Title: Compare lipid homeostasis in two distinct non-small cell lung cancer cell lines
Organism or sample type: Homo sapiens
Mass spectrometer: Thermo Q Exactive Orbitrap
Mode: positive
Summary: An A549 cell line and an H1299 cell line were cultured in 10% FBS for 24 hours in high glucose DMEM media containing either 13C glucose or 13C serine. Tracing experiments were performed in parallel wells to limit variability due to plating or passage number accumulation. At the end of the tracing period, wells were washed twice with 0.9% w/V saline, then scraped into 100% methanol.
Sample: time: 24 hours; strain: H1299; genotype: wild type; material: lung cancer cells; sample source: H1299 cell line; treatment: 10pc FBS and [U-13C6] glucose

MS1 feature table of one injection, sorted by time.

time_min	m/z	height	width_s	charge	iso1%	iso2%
13.76	1589.2561	2.1e6	6	1	99	78
13.76	603.5349	1.6e6	7	1	53	-
13.76	1530.1495	1.2e6	5	1	80	-
13.76	1533.1598	1.2e6	5	1	86	77
13.76	804.5940	7.8e5	6	-	-	-
13.76	814.5348	7.3e5	6	1	53	-
13.76	1543.1924	7.1e5	6	-	-	-
13.76	1602.2943	5.4e5	6	1	77	-
13.76	1489.1041	4.8e5	4	1	50	80
13.76	1488.1022	2.8e5	5	-	-	-
13.77	847.6458	1.2e6	4	-	-	-
13.77	765.5552	7.9e5	6	1	39	-
13.77	1623.2079	5.9e5	4	1	133	-
13.77	1620.1936	4.0e5	6	1	113	-
13.77	514.2856	2.6e5	5	-	-	-
13.78	856.5823	6.5e5	5	-	-	-
13.78	1515.1119	4.6e5	5	-	-	-
13.78	742.4675	4.6e5	6	2	72	-
13.78	1604.2169	4.0e5	6	-	-	-
13.79	762.5442	1.3e6	7	-	-	-
13.79	551.5035	3.8e5	4	-	-	-
13.79	540.5349	3.5e5	4	-	-	-
13.79	1561.1766	3.0e5	5	-	-	-
13.79	736.5767	2.7e5	3	-	-	-
13.80	792.5911	2.4e6	7	1	62	-
13.80	729.5537	8.3e5	4	1	33	-
13.80	763.6364	6.1e5	5	1	71	-
13.80	755.5601	5.3e5	3	-	-	-
13.80	1608.2349	4.7e5	9	1	93	97
13.81	785.6123	1.5e6	6	-	-	-
13.81	1554.1483	1.3e6	6	1	122	82
13.81	1512.1008	9.1e5	5	1	101	72
13.81	1578.1493	5.8e5	8	1	99	-
13.81	1626.2207	5.7e5	8	-	-	-
13.81	910.6328	5.6e5	4	-	-	-
13.81	762.6322	4.7e5	5	-	-	-
13.81	1628.2302	4.7e5	6	-	-	-
13.81	1529.1340	4.6e5	7	-	-	-
13.81	1630.2348	4.6e5	3	-	-	-
13.81	1569.1978	4.5e5	5	-	-	-
13.81	767.6582	3.9e5	3	-	-	-
13.81	1560.0982	3.6e5	4	1	88	-
13.81	1638.2647	3.1e5	3	-	-	-
13.82	1536.1017	2.4e6	4	1	89	56
13.82	749.5890	1.4e6	5	-	-	-
13.82	1596.1958	9.3e5	6	1	105	94
13.82	1516.1151	5.1e5	4	-	-	-
13.82	1566.1883	5.1e5	4	1	83	47
13.82	1541.1185	4.7e5	4	-	-	-
13.82	756.6126	4.5e5	5	-	-	-
13.82	755.6094	4.2e5	5	-	-	-
13.82	806.5106	3.7e5	5	-	-	-
13.83	741.5536	1.2e6	5	1	35	-
13.83	913.6423	4.3e5	5	-	-	-
13.83	1636.2544	2.6e5	5	-	-	-
13.83	628.5159	2.5e5	4	-	-	-
13.83	827.6582	2.4e6	6	-	-	-
13.83	832.5832	2.4e6	7	-	-	-
13.83	751.5960	1.9e6	6	1	42	33
13.83	784.6081	1.6e6	6	-	-	-
13.83	829.6648	1.1e6	6	-	-	-
13.83	754.6057	5.1e5	4	-	-	-
13.83	758.6204	4.7e5	7	-	-	-
13.83	915.6493	3.2e5	5	-	-	-
13.84	818.5700	7.3e5	5	1	51	-
13.84	1540.1158	6.5e5	4	-	-	-
13.84	750.5918	6.4e5	6	-	-	-
13.84	1627.2274	5.2e5	8	-	-	-
13.84	1580.1554	5.2e5	7	1	89	-
13.84	679.4702	4.8e5	3	-	-	-
13.84	712.6082	4.0e5	7	-	-	-
13.84	757.6160	3.8e5	6	-	-	-
13.84	714.5431	3.4e5	11	-	-	-
13.84	1013.3062	3.3e5	5	1	68	-
13.84	1571.1872	2.8e5	7	-	-	-
13.85	724.5941	2.1e6	4	-	-	-
13.85	887.6367	1.0e6	6	-	-	-
13.85	669.4372	8.7e5	7	2	113	-
13.85	678.4673	3.7e5	5	-	-	-
13.85	660.5407	3.2e5	4	-	-	-
13.85	1607.2297	2.9e5	6	-	-	-
13.85	683.4843	2.5e5	7	-	-	-
13.86	773.6157	2.0e6	5	-	-	-
13.86	725.5980	1.7e6	5	-	-	-
13.86	722.5874	1.3e6	5	-	-	-
13.86	833.5865	1.3e6	7	-	-	-
13.86	783.6491	6.2e5	4	-	-	-
13.86	921.8556	5.9e5	15	-	-	-
13.86	829.6325	5.5e5	6	1	43	-
13.86	660.4318	4.9e5	6	2	65	-
13.86	743.5610	4.3e5	6	-	-	-
13.86	972.7343	3.6e5	7	-	-	-
13.86	676.5282	3.3e5	5	-	-	-
13.86	847.5956	2.8e5	3	-	-	-
13.87	824.6172	2.1e6	7	1	47	-
13.87	827.6275	1.3e6	6	-	-	-
13.87	888.6403	1.1e6	5	-	-	-
13.88	844.5857	1.2e6	4	1	45	20
13.88	785.6560	4.8e5	5	-	-	-
13.88	684.4874	3.4e5	3	-	-	-
